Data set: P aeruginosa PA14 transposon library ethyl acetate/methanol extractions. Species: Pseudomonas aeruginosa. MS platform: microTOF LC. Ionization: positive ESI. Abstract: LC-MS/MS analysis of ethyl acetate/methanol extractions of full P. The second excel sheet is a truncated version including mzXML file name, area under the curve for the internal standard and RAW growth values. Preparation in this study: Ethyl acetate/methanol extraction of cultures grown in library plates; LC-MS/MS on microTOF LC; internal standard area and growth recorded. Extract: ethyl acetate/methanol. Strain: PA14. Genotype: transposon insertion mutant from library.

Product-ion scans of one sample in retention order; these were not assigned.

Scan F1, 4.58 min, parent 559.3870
│ ProductMz │ Relative intensity │
│ 377.9914 │ 6 │
│ 327.1806 │ 5 │
│ 325.2005 │ 6 │
│ 324.9361 │ 11 │
│ 316.1717 │ 5 │
│ 299.2227 │ 5 │
│ 289.2006 │ 29 │
│ 288.1954 │ 100 │
│ 274.1806 │ 12 │
│ 273.2065 │ 42 │
│ 272.1991 │ 94 │
│ 271.1807 │ 15 │
│ 270.1852 │ 49 │
│ 269.1772 │ 5 │
│ 250.0767 │ 5 │
│ 245.1219 │ 9 │
│ 243.2791 │ 10 │
│ 185.0813 │ 5 │
│ 162.0498 │ 8 │
│ 159.0781 │ 5 │

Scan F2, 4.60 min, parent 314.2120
│ ProductMz │ Relative intensity │
│ 314.2126 │ 100 │
│ 296.3308 │ 5 │
│ 296.2015 │ 14 │
│ 245.1127 │ 4 │
│ 230.1129 │ 5 │
│ 227.0940 │ 5 │
│ 224.1077 │ 4 │
│ 216.1024 │ 8 │
│ 212.1012 │ 6 │
│ 210.0845 │ 5 │
│ 203.0867 │ 4 │
│ 202.0836 │ 8 │
│ 200.1031 │ 5 │
│ 198.0891 │ 9 │
│ 196.0738 │ 4 │
│ 188.0703 │ 11 │
│ 186.0838 │ 6 │
│ 185.0765 │ 6 │
│ 184.0708 │ 31 │
│ 183.0641 │ 5 │
│ 176.0640 │ 13 │
│ 175.0577 │ 26 │
│ 174.0515 │ 10 │
│ 173.0747 │ 9 │
│ 172.0720 │ 29 │
│ 162.0513 │ 9 │
│ 160.0688 │ 19 │
│ 159.0618 │ 74 │
│ 158.0593 │ 16 │
│ 146.0498 │ 9 │
│ 144.0355 │ 4 │
│ 132.0382 │ 4 │

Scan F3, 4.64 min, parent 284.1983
│ ProductMz │ Relative intensity │
│ 284.1994 │ 47 │
│ 216.0966 │ 4 │
│ 202.0826 │ 10 │
│ 201.0780 │ 11 │
│ 200.0701 │ 12 │
│ 198.0921 │ 8 │
│ 188.0665 │ 22 │
│ 187.0624 │ 4 │
│ 186.0525 │ 93 │
│ 185.0723 │ 5 │
│ 184.0724 │ 15 │
│ 176.0644 │ 7 │
│ 175.0587 │ 100 │
│ 174.0497 │ 17 │
│ 172.0691 │ 11 │
│ 162.0506 │ 4 │
│ 159.0640 │ 19 │
│ 147.0581 │ 7 │
│ 146.0539 │ 25 │

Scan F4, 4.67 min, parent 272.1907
│ ProductMz │ Relative intensity │
│ 270.3130 │ 24 │
│ 270.1860 │ 72 │
│ 242.9619 │ 12 │
│ 216.1066 │ 10 │
│ 212.1053 │ 10 │
│ 200.0666 │ 15 │
│ 198.0854 │ 17 │
│ 197.0818 │ 9 │
│ 188.0648 │ 39 │
│ 186.0507 │ 63 │
│ 185.0768 │ 53 │
│ 184.0716 │ 100 │
│ 176.0628 │ 25 │
│ 175.0566 │ 91 │
│ 174.1060 │ 19 │
│ 172.0696 │ 66 │
│ 169.0959 │ 9 │
│ 162.0503 │ 13 │
│ 161.0861 │ 10 │
│ 160.0764 │ 9 │
│ 159.0625 │ 93 │
│ 148.0674 │ 9 │
│ 147.0668 │ 26 │
│ 146.0575 │ 25 │
│ 134.0426 │ 16 │
│ 120.0439 │ 12 │

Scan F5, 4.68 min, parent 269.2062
│ ProductMz │ Relative intensity │
│ 231.0786 │ 27 │
│ 201.0661 │ 23 │
│ 188.0947 │ 22 │
│ 186.0540 │ 48 │
│ 185.0782 │ 100 │
│ 184.0731 │ 76 │
│ 176.0628 │ 18 │
│ 175.0577 │ 27 │
│ 172.0741 │ 48 │
│ 169.0793 │ 16 │
│ 160.0695 │ 28 │
│ 159.0625 │ 84 │
│ 158.8930 │ 18 │
│ 146.0498 │ 21 │
│ 98.9739 │ 15 │

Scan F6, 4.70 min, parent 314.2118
│ ProductMz │ Relative intensity │
│ 314.2125 │ 100 │
│ 312.2072 │ 4 │
│ 297.2043 │ 4 │
│ 296.1959 │ 11 │
│ 238.1181 │ 3 │
│ 230.1149 │ 5 │
│ 226.1190 │ 4 │
│ 224.1034 │ 3 │
│ 216.1061 │ 8 │
│ 212.1022 │ 3 │
│ 210.0909 │ 8 │
│ 202.0839 │ 4 │
│ 199.0931 │ 7 │
│ 198.0865 │ 9 │
│ 197.0797 │ 4 │
│ 196.0725 │ 7 │
│ 188.0663 │ 10 │
│ 186.0833 │ 8 │
│ 185.0767 │ 11 │
│ 184.0699 │ 34 │
│ 183.0618 │ 5 │
│ 176.0653 │ 9 │
│ 175.0571 │ 24 │
│ 174.0484 │ 11 │
│ 173.0762 │ 10 │
│ 172.0698 │ 42 │
│ 171.0580 │ 4 │
│ 170.0550 │ 3 │
│ 162.0525 │ 13 │
│ 160.0681 │ 21 │
│ 159.0620 │ 37 │
│ 158.0548 │ 10 │
│ 146.0546 │ 5 │
│ 142.0563 │ 2 │
│ 132.0355 │ 3 │
│ 130.0555 │ 3 │

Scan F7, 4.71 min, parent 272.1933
│ ProductMz │ Relative intensity │
│ 270.3301 │ 13 │
│ 270.1811 │ 74 │
│ 226.1636 │ 13 │
│ 223.1064 │ 14 │
│ 218.1169 │ 12 │
│ 215.1428 │ 13 │
│ 202.0800 │ 10 │
│ 200.1094 │ 12 │
│ 188.0670 │ 25 │
│ 187.0520 │ 18 │
│ 186.0564 │ 27 │
│ 185.0752 │ 28 │
│ 184.0750 │ 72 │
│ 175.0558 │ 100 │
│ 173.0732 │ 22 │
│ 172.0694 │ 98 │
│ 168.0799 │ 37 │
│ 159.0623 │ 58 │
│ 158.1869 │ 13 │
│ 147.0591 │ 23 │
│ 146.0577 │ 12 │

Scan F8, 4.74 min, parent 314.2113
│ ProductMz │ Relative intensity │
│ 314.2115 │ 100 │
│ 312.2213 │ 10 │
│ 297.1972 │ 3 │
│ 296.2024 │ 7 │
│ 268.1630 │ 3 │
│ 230.1126 │ 3 │
│ 228.1277 │ 2 │
│ 226.1172 │ 3 │
│ 216.1028 │ 4 │
│ 214.1231 │ 5 │
│ 212.1001 │ 3 │
│ 210.0887 │ 8 │
│ 202.0797 │ 3 │
│ 199.0911 │ 5 │
│ 198.0858 │ 12 │
│ 196.0726 │ 8 │
│ 188.0672 │ 16 │
│ 186.0842 │ 6 │
│ 185.0779 │ 10 │
│ 184.0710 │ 39 │
│ 183.0635 │ 8 │
│ 177.0707 │ 2 │
│ 176.0633 │ 5 │
│ 175.0576 │ 16 │
│ 174.0506 │ 6 │
│ 173.0764 │ 6 │
│ 172.0692 │ 24 │
│ 164.0627 │ 3 │
│ 162.0488 │ 17 │
│ 160.0659 │ 8 │
│ 159.0618 │ 43 │
│ 158.0551 │ 7 │
│ 156.0691 │ 2 │
│ 147.0633 │ 4 │
│ 132.0426 │ 2 │
│ 130.0561 │ 3 │

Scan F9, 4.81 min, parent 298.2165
│ ProductMz │ Relative intensity │
│ 298.2179 │ 100 │
│ 296.2005 │ 48 │
│ 225.1102 │ 3 │
│ 224.1056 │ 4 │
│ 214.0950 │ 2 │
│ 212.0980 │ 5 │
│ 211.0978 │ 9 │
│ 210.0896 │ 26 │
│ 202.0876 │ 5 │
│ 200.0742 │ 3 │
│ 199.0917 │ 2 │
│ 198.0887 │ 4 │
│ 197.0793 │ 4 │
│ 196.0720 │ 6 │
│ 188.0659 │ 5 │
│ 186.0840 │ 9 │
│ 185.0774 │ 10 │
│ 184.0702 │ 30 │
│ 183.0646 │ 8 │
│ 176.0630 │ 4 │
│ 175.0591 │ 8 │
│ 174.0490 │ 6 │
│ 173.0750 │ 8 │
│ 172.0714 │ 43 │
│ 170.0632 │ 2 │
│ 168.0716 │ 3 │
│ 160.0671 │ 10 │
│ 159.0628 │ 49 │
│ 158.0555 │ 3 │
│ 154.0524 │ 3 │
│ 147.0590 │ 3 │
│ 146.0541 │ 5 │
│ 145.0475 │ 3 │
│ 131.0594 │ 2 │
│ 130.0578 │ 4 │

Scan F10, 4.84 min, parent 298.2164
│ ProductMz │ Relative intensity │
│ 298.2162 │ 100 │
│ 296.1980 │ 12 │
│ 269.7643 │ 2 │
│ 212.0961 │ 2 │
│ 210.0874 │ 6 │
│ 199.0916 │ 3 │
│ 198.0852 │ 3 │
│ 197.0794 │ 3 │
│ 186.0866 │ 8 │
│ 185.0800 │ 12 │
│ 184.0711 │ 15 │
│ 183.0649 │ 4 │
│ 176.0630 │ 3 │
│ 175.0612 │ 4 │
│ 174.0547 │ 4 │
│ 173.0742 │ 12 │
│ 172.0699 │ 40 │
│ 169.0794 │ 3 │
│ 168.0748 │ 3 │
│ 160.0680 │ 4 │
│ 159.0616 │ 58 │
│ 158.0513 │ 3 │
│ 146.0526 │ 6 │

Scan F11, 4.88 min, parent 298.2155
│ ProductMz │ Relative intensity │
│ 298.2160 │ 100 │
│ 296.1997 │ 8 │
│ 214.1247 │ 2 │
│ 213.1092 │ 2 │
│ 212.1015 │ 2 │
│ 211.0854 │ 2 │
│ 210.0879 │ 6 │
│ 200.1060 │ 2 │
│ 198.0871 │ 5 │
│ 187.0889 │ 3 │
│ 186.0855 │ 12 │
│ 185.0773 │ 19 │
│ 184.0702 │ 37 │
│ 183.0623 │ 2 │
│ 175.0558 │ 4 │
│ 173.0730 │ 3 │
│ 172.0706 │ 15 │
│ 168.0779 │ 2 │
│ 161.0377 │ 2 │
│ 160.0720 │ 2 │
│ 159.0623 │ 16 │
│ 158.0531 │ 2 │
│ 143.0705 │ 2 │

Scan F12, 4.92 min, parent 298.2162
│ ProductMz │ Relative intensity │
│ 298.2164 │ 100 │
│ 296.1989 │ 13 │
│ 211.0953 │ 5 │
│ 210.0878 │ 9 │
│ 198.0856 │ 4 │
│ 196.0719 │ 2 │
│ 186.0831 │ 7 │
│ 185.0779 │ 18 │
│ 184.0716 │ 35 │
│ 183.0701 │ 2 │
│ 173.0755 │ 6 │
│ 172.0708 │ 26 │
│ 168.0748 │ 7 │
│ 160.0679 │ 4 │
│ 159.0625 │ 33 │
│ 158.0586 │ 2 │
│ 145.0499 │ 1 │

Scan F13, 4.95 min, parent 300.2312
│ ProductMz │ Relative intensity │
│ 300.2328 │ 100 │
│ 298.2170 │ 81 │
│ 198.0870 │ 4 │
│ 186.0844 │ 6 │
│ 185.0777 │ 13 │
│ 184.0716 │ 26 │
│ 172.0711 │ 15 │
│ 160.0656 │ 4 │
│ 159.0630 │ 24 │

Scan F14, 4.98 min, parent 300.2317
│ ProductMz │ Relative intensity │
│ 300.2339 │ 100 │
│ 298.2182 │ 72 │
│ 186.0849 │ 5 │
│ 185.0789 │ 13 │
│ 184.0734 │ 22 │
│ 173.0766 │ 5 │
│ 172.0717 │ 22 │
│ 160.0665 │ 6 │
│ 159.0633 │ 38 │

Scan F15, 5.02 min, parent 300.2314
│ ProductMz │ Relative intensity │
│ 300.2323 │ 100 │
│ 298.2156 │ 55 │
│ 198.0869 │ 4 │
│ 186.0838 │ 5 │
│ 185.0774 │ 10 │
│ 184.0717 │ 18 │
│ 173.0774 │ 4 │
│ 172.0702 │ 14 │
│ 168.0755 │ 2 │
│ 160.0659 │ 2 │
│ 159.0642 │ 22 │

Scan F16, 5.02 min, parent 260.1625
│ ProductMz │ Relative intensity │
│ 260.1627 │ 100 │
│ 258.1452 │ 12 │
│ 254.9292 │ 7 │
│ 204.0963 │ 6 │
│ 202.0978 │ 4 │
│ 199.0644 │ 6 │
│ 189.0751 │ 8 │
│ 188.0737 │ 9 │
│ 187.0470 │ 6 │
│ 186.0458 │ 6 │
│ 176.0581 │ 5 │
│ 175.0580 │ 48 │
│ 148.0596 │ 7 │
│ 147.0601 │ 13 │
│ 146.0585 │ 12 │
│ 130.0650 │ 4 │
│ 97.0238 │ 7 │

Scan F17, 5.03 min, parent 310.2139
│ ProductMz │ Relative intensity │
│ 310.2152 │ 58 │
│ 226.1153 │ 5 │
│ 224.1083 │ 4 │
│ 214.1261 │ 5 │
│ 212.1054 │ 5 │
│ 210.0830 │ 6 │
│ 200.1018 │ 9 │
│ 199.0909 │ 6 │
│ 198.0877 │ 15 │
│ 197.0818 │ 8 │
│ 189.0743 │ 6 │
│ 188.0632 │ 17 │
│ 186.0769 │ 8 │
│ 185.0771 │ 10 │
│ 184.0737 │ 19 │
│ 183.0620 │ 5 │
│ 175.0543 │ 6 │
│ 173.0816 │ 8 │
│ 172.0708 │ 54 │
│ 160.0714 │ 11 │
│ 159.0619 │ 100 │
│ 156.0691 │ 5 │
│ 146.0558 │ 5 │
│ 130.0577 │ 4 │

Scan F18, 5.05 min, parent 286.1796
│ ProductMz │ Relative intensity │
│ 286.1772 │ 100 │
│ 214.0774 │ 3 │
│ 202.0806 │ 6 │
│ 201.0692 │ 8 │
│ 200.0677 │ 5 │
│ 189.0729 │ 3 │
│ 188.0661 │ 28 │
│ 187.0544 │ 19 │
│ 186.0498 │ 71 │
│ 176.0601 │ 6 │
│ 175.0581 │ 51 │
│ 174.0494 │ 10 │
│ 147.0578 │ 6 │
│ 146.0508 │ 16 │

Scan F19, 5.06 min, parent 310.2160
│ ProductMz │ Relative intensity │
│ 305.1171 │ 26 │
│ 287.1194 │ 26 │
│ 282.1832 │ 20 │
│ 270.1819 │ 15 │
│ 263.1185 │ 23 │
│ 240.0979 │ 17 │
│ 228.1028 │ 31 │
│ 227.0931 │ 19 │
│ 223.2003 │ 15 │
│ 214.1330 │ 15 │
│ 212.0633 │ 23 │
│ 211.0914 │ 20 │
│ 207.1759 │ 14 │
│ 202.0788 │ 22 │
│ 199.0601 │ 24 │
│ 198.0845 │ 47 │
│ 196.0748 │ 22 │
│ 188.0621 │ 35 │
│ 187.0463 │ 22 │
│ 186.0850 │ 56 │
│ 185.0725 │ 32 │
│ 184.0742 │ 38 │
│ 175.0528 │ 40 │
│ 174.0548 │ 13 │
│ 172.0706 │ 100 │
│ 171.1071 │ 17 │
│ 170.0497 │ 15 │
│ 167.0621 │ 21 │
│ 160.0704 │ 18 │
│ 159.0605 │ 66 │
│ 146.0569 │ 17 │
│ 124.9823 │ 18 │
│ 117.0587 │ 23 │
│ 108.1247 │ 26 │
│ 95.0741 │ 22 │

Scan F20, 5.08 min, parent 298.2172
│ ProductMz │ Relative intensity │
│ 298.2169 │ 100 │
│ 198.0864 │ 5 │
│ 187.0884 │ 1 │
│ 186.0843 │ 8 │
│ 185.0784 │ 18 │
│ 184.0724 │ 33 │
│ 173.0772 │ 4 │
│ 172.0707 │ 20 │
│ 168.0762 │ 4 │
│ 160.0674 │ 3 │
│ 159.0625 │ 29 │

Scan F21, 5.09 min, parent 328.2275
│ ProductMz │ Relative intensity │
│ 328.2318 │ 12 │
│ 326.2455 │ 100 │
│ 325.2309 │ 7 │
│ 240.1305 │ 5 │
│ 187.0903 │ 4 │
│ 184.0770 │ 5 │
│ 173.0732 │ 9 │
│ 172.0717 │ 39 │
│ 160.0680 │ 10 │
│ 159.0623 │ 8 │

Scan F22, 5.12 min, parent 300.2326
│ ProductMz │ Relative intensity │
│ 300.2325 │ 100 │
│ 298.2167 │ 23 │
│ 198.0892 │ 2 │
│ 186.0853 │ 2 │
│ 185.0780 │ 5 │
│ 184.0719 │ 9 │
│ 173.0774 │ 4 │
│ 172.0715 │ 17 │
│ 168.0768 │ 1 │
│ 160.0686 │ 3 │
│ 159.0631 │ 28 │

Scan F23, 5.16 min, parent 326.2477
│ ProductMz │ Relative intensity │
│ 326.2467 │ 100 │
│ 324.2315 │ 36 │
│ 238.1215 │ 2 │
│ 225.1099 │ 2 │
│ 224.1002 │ 2 │
│ 212.1044 │ 2 │
│ 210.0813 │ 2 │
│ 200.1001 │ 3 │
│ 199.0957 │ 6 │
│ 198.0870 │ 18 │
│ 188.0625 │ 2 │
│ 187.0860 │ 2 │
│ 185.0802 │ 8 │
│ 184.0718 │ 17 │
│ 174.0807 │ 2 │
│ 173.0753 │ 8 │
│ 172.0705 │ 31 │
│ 160.0716 │ 3 │
│ 159.0635 │ 13 │
│ 158.0631 │ 2 │
│ 99.0310 │ 2 │

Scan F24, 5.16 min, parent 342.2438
│ ProductMz │ Relative intensity │
│ 342.2437 │ 100 │
│ 340.2300 │ 50 │
│ 324.2330 │ 22 │
│ 322.2118 │ 6 │
│ 296.1882 │ 4 │
│ 286.1816 │ 4 │
│ 238.1243 │ 5 │
│ 224.1069 │ 5 │
│ 223.0937 │ 4 │
│ 222.1264 │ 8 │
│ 201.0940 │ 4 │
│ 200.0640 │ 6 │
│ 198.0891 │ 24 │
│ 197.0771 │ 10 │
│ 196.0685 │ 23 │
│ 188.0717 │ 8 │
│ 187.0993 │ 4 │
│ 186.0756 │ 7 │
│ 185.0754 │ 6 │
│ 184.0713 │ 21 │
│ 183.0648 │ 4 │
│ 176.0628 │ 4 │
│ 175.0585 │ 27 │
│ 174.0524 │ 9 │
│ 172.0706 │ 30 │
│ 171.0536 │ 8 │
│ 170.0920 │ 5 │
│ 168.0695 │ 5 │
│ 163.0764 │ 4 │
│ 161.0699 │ 4 │
│ 160.0695 │ 20 │
│ 159.0650 │ 31 │
│ 146.0536 │ 4 │
│ 144.0766 │ 3 │
│ 135.0334 │ 5 │
│ 130.0577 │ 4 │

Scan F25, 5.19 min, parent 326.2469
│ ProductMz │ Relative intensity │
│ 326.2472 │ 100 │
│ 324.2318 │ 46 │
│ 276.2624 │ 3 │
│ 258.0122 │ 2 │
│ 220.0792 │ 3 │
│ 212.1032 │ 3 │
│ 200.1004 │ 2 │
│ 199.0945 │ 7 │
│ 198.0877 │ 21 │
│ 186.0897 │ 4 │
│ 185.0824 │ 10 │
│ 184.0715 │ 22 │
│ 183.0637 │ 2 │
│ 177.0507 │ 3 │
│ 175.0578 │ 2 │
│ 173.0755 │ 10 │
│ 172.0700 │ 40 │
│ 160.0659 │ 6 │
│ 159.0611 │ 18 │
│ 131.0702 │ 2 │

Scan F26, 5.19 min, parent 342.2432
│ ProductMz │ Relative intensity │
│ 342.2447 │ 100 │
│ 340.2291 │ 24 │
│ 324.2245 │ 9 │
│ 255.1431 │ 4 │
│ 244.9831 │ 4 │
│ 238.1178 │ 7 │
│ 234.2093 │ 3 │
│ 229.1351 │ 3 │
│ 222.0030 │ 4 │
│ 214.1126 │ 7 │
│ 210.0864 │ 6 │
│ 209.0897 │ 4 │
│ 203.1050 │ 5 │
│ 201.0661 │ 5 │
│ 200.0849 │ 6 │
│ 199.0880 │ 3 │
│ 198.0903 │ 10 │
│ 196.0755 │ 3 │
│ 186.0857 │ 6 │
│ 184.0719 │ 13 │
│ 183.0669 │ 4 │
│ 182.0506 │ 4 │
│ 176.0736 │ 4 │
│ 175.0662 │ 5 │
│ 173.0788 │ 5 │
│ 172.0695 │ 13 │
│ 164.1426 │ 5 │
│ 162.0489 │ 13 │
│ 160.0657 │ 4 │
│ 159.0624 │ 21 │
│ 158.0619 │ 6 │
│ 156.0772 │ 3 │
│ 132.0427 │ 3 │
│ 130.0505 │ 4 │
│ 111.1086 │ 5 │
│ 93.0588 │ 3 │

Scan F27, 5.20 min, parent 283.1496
│ ProductMz │ Relative intensity │
│ 226.0866 │ 9 │
│ 201.0752 │ 14 │
│ 189.0707 │ 12 │
│ 188.0656 │ 10 │
│ 187.0907 │ 10 │
│ 186.0497 │ 100 │
│ 175.0578 │ 38 │
│ 174.0472 │ 11 │
│ 147.0608 │ 10 │
│ 146.0652 │ 17 │
│ 116.9490 │ 26 │
│ 114.9499 │ 43 │

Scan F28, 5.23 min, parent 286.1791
│ ProductMz │ Relative intensity │
│ 286.1815 │ 100 │
│ 284.3028 │ 3 │
│ 250.7540 │ 4 │
│ 222.0130 │ 4 │
│ 202.0845 │ 6 │
│ 201.0765 │ 5 │
│ 200.0708 │ 9 │
│ 188.0643 │ 12 │
│ 187.0516 │ 5 │
│ 186.0504 │ 75 │
│ 176.0607 │ 5 │
│ 175.0562 │ 33 │
│ 174.0506 │ 7 │
│ 160.0668 │ 4 │
│ 147.0602 │ 12 │
│ 146.0546 │ 12 │

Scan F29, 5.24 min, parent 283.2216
│ ProductMz │ Relative intensity │
│ 283.2247 │ 24 │
│ 268.1966 │ 19 │
│ 255.2048 │ 20 │
│ 209.0902 │ 16 │
│ 202.1165 │ 23 │
│ 200.1006 │ 17 │
│ 196.0724 │ 27 │
│ 190.7799 │ 14 │
│ 188.0639 │ 30 │
│ 186.0487 │ 100 │
│ 175.0560 │ 89 │
│ 174.0509 │ 18 │
│ 171.0249 │ 24 │
│ 169.9096 │ 20 │
│ 149.0134 │ 31 │
│ 130.0580 │ 23 │
│ 117.0526 │ 16 │
│ 107.0410 │ 30 │
│ 101.0013 │ 17 │

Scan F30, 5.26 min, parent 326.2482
│ ProductMz │ Relative intensity │
│ 326.2494 │ 100 │
│ 324.2341 │ 32 │
│ 210.0908 │ 2 │
│ 200.1013 │ 2 │
│ 199.0926 │ 6 │
│ 198.0892 │ 15 │
│ 186.0855 │ 3 │
│ 185.0802 │ 6 │
│ 184.0743 │ 12 │
│ 183.0640 │ 4 │
│ 173.0766 │ 8 │
│ 172.0720 │ 38 │
│ 168.0771 │ 2 │
│ 160.0678 │ 5 │
│ 159.0622 │ 19 │
